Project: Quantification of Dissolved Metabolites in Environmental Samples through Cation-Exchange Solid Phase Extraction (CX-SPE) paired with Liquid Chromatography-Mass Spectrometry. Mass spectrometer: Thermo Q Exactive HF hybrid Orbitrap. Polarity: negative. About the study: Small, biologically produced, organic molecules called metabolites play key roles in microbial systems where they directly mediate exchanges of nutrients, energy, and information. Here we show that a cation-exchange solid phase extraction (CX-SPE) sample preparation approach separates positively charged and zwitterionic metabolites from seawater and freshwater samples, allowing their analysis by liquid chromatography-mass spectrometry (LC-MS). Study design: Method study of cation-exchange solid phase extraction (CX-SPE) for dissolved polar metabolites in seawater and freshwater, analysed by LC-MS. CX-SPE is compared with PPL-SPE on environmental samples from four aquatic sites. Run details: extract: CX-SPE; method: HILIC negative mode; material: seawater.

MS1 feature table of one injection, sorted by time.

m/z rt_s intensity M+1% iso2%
115.050 657 4.5e4 - -
255.100 657 3.7e4 - -
72.992 658 1.4e5 - -
109.941 658 4.3e4 - -
115.014 658 4.2e4 - -
147.056 658 3.6e4 - -
117.045 659 4.6e4 - -
141.000 660 1.6e5 - -
144.975 660 1.2e5 - -
229.018 660 7.7e4 - -
114.004 660 7.6e4 - -
267.073 660 6.3e4 - -
78.973 660 5.6e4 - -
216.922 660 3.7e4 - -
95.024 661 2.4e5 - -
173.046 661 1.3e5 - -
160.062 661 7.9e4 - -
135.030 661 6.0e4 - -
94.962 661 5.5e4 - -
200.986 661 4.7e4 - -
95.984 661 4.5e4 - -
113.035 662 1.2e5 - -
212.134 662 5.5e4 - -
162.030 662 5.3e4 - -
227.101 662 5.0e4 - -
148.062 662 4.6e4 - -
141.066 662 4.4e4 - -
92.927 662 4.3e4 - -
218.105 662 3.8e4 - -
74.961 662 3.6e4 - -
212.015 662 6.9e4 - -
138.019 663 1.8e5 - -
212.018 663 8.7e4 - -
113.060 663 3.9e4 - -
159.011 663 3.5e4 - -
132.020 664 6.3e4 - -
199.062 664 5.5e4 - -
94.996 664 5.2e4 - -
82.960 664 4.3e4 - -
93.045 664 4.2e4 - -
101.980 664 3.6e4 - -
61.017 665 1.2e5 - -
155.946 666 2.5e5 - -
96.008 666 9.8e4 - -
212.132 666 7.8e4 - -
61.027 666 7.6e4 - -
110.043 666 7.5e4 - -
211.276 666 6.9e4 - -
237.090 666 6.0e4 - -
117.020 666 3.8e4 - -
149.054 666 3.7e4 - -
154.087 666 3.6e4 - -
310.903 667 1.5e5 - -
234.922 667 1.0e5 - -
256.915 667 4.0e4 - -
90.009 668 2.4e5 - -
108.019 668 1.8e5 - -
116.024 668 1.3e5 - -
210.078 668 9.7e4 - -
120.019 668 8.3e4 - -
205.073 668 6.5e4 - -
155.036 668 6.0e4 - -
211.074 668 5.5e4 - -
229.084 668 5.1e4 - -
400.869 668 4.7e4 - -
199.073 668 4.2e4 - -
146.072 669 1.5e5 - -
198.078 669 1.5e5 - -
146.035 669 1.0e5 - -
108.039 669 8.8e4 - -
89.013 669 8.8e4 - -
134.972 669 7.3e4 - -
142.040 669 7.1e4 - -
174.067 669 6.3e4 - -
243.100 669 5.2e4 - -
167.053 669 4.3e4 - -
115.014 669 4.0e4 - -
176.046 669 3.6e4 - -
233.924 670 1.5e5 - -
114.935 670 1.2e5 - -
95.060 670 5.2e4 - -
364.890 670 3.8e4 - -
292.892 671 1.2e5 - -
216.089 671 1.1e5 - -
183.067 671 8.9e4 - -
204.089 671 7.2e4 - -
151.062 671 6.9e4 - -
137.046 671 5.9e4 - -
92.032 671 5.8e4 - -
172.071 671 5.1e4 - -
241.085 671 5.1e4 - -
255.100 671 4.9e4 - -
170.028 671 4.1e4 - -
240.089 671 3.9e4 - -
226.109 671 3.6e4 - -
61.116 672 1.9e5 - -
133.040 672 9.8e4 - -
136.936 672 6.9e4 - -
114.019 673 1.2e5 - -
174.962 673 9.6e4 - -
158.016 673 4.4e4 - -
108.995 673 3.6e4 - -
176.057 673 3.5e4 - -
156.943 674 1.7e5 - -
136.991 674 4.5e4 - -
158.126 674 3.9e4 - -
180.077 674 3.9e4 - -
119.060 675 7.8e4 - -
193.073 675 5.6e4 - -
158.035 675 4.5e4 - -
278.001 675 4.1e4 - -
88.987 676 5.1e4 - -
190.991 676 4.3e4 - -
259.936 676 3.7e4 - -
141.030 676 3.6e4 - -
125.899 677 6.0e4 - -
153.030 677 4.9e4 - -
257.013 677 3.6e4 - -
215.010 678 5.4e4 - -
158.046 679 8.3e4 - -
61.027 679 6.4e4 - -
122.071 679 4.5e4 - -
139.006 680 1.7e5 - -
373.024 680 1.4e5 - -
228.070 680 6.3e4 - -
395.005 680 5.8e4 - -
196.054 680 4.0e4 - -
61.116 681 1.7e5 - -
350.045 681 6.6e4 - -
211.276 681 5.4e4 - -
212.878 681 5.2e4 - -
113.023 683 4.6e4 - -
198.954 683 4.3e4 - -
113.060 683 3.6e4 - -
139.032 684 5.9e4 - -
101.980 685 4.1e4 - -
61.010 685 4.3e4 - -
227.097 687 4.9e4 - -
135.019 687 4.5e4 - -
114.935 690 1.1e5 - -
212.019 690 7.0e4 - -
268.902 691 3.9e4 - -
189.040 693 5.7e4 - -
116.034 693 3.8e4 - -
79.029 693 3.6e4 - -
99.044 694 4.0e4 - -
141.000 695 1.4e5 - -
114.935 695 8.1e4 - -
350.870 695 3.6e4 - -
94.997 696 5.3e4 - -
148.062 696 3.6e4 - -
101.060 697 1.5e5 - -
185.083 697 8.4e4 - -
131.043 697 4.6e4 - -
61.001 698 2.9e5 - -
161.045 698 1.3e5 - -
227.092 698 8.4e4 - -
132.019 698 4.1e4 - -
115.029 699 5.8e4 - -
117.045 699 4.4e4 - -
61.027 700 6.9e4 - -
61.004 700 5.7e4 - -
111.008 700 3.6e4 - -
114.935 701 1.1e5 - -
76.003 701 5.7e4 - -
162.030 701 3.7e4 - -
190.073 702 1.6e5 - -
199.073 702 5.5e4 - -
229.085 702 4.5e4 - -
172.070 702 4.2e4 - -
94.040 702 4.1e4 - -
172.051 702 3.7e4 - -
124.001 703 4.9e4 - -
140.985 703 3.7e4 - -
146.045 704 2.0e5 - -
199.062 704 4.4e4 - -
193.035 704 3.6e4 - -
121.943 704 3.5e4 - -
224.094 705 4.3e4 - -
94.924 705 4.2e4 - -
122.071 705 3.9e4 - -
156.951 707 3.9e4 - -
114.935 708 1.1e5 - -
267.073 708 4.5e4 - -
61.027 709 6.2e4 - -
417.976 709 4.3e4 - -
226.109 709 3.7e4 - -
180.077 710 4.3e4 - -
110.035 712 1.6e5 - -
76.987 712 5.1e4 - -
139.937 712 4.3e4 - -
94.962 713 4.6e4 - -
139.006 714 1.8e5 - -
61.027 714 5.6e4 - -
211.074 714 5.6e4 - -
229.084 714 3.6e4 - -
255.100 715 4.0e4 - -
227.093 716 5.3e4 - -
66.009 718 2.1e5 - -
160.051 718 1.1e5 - -
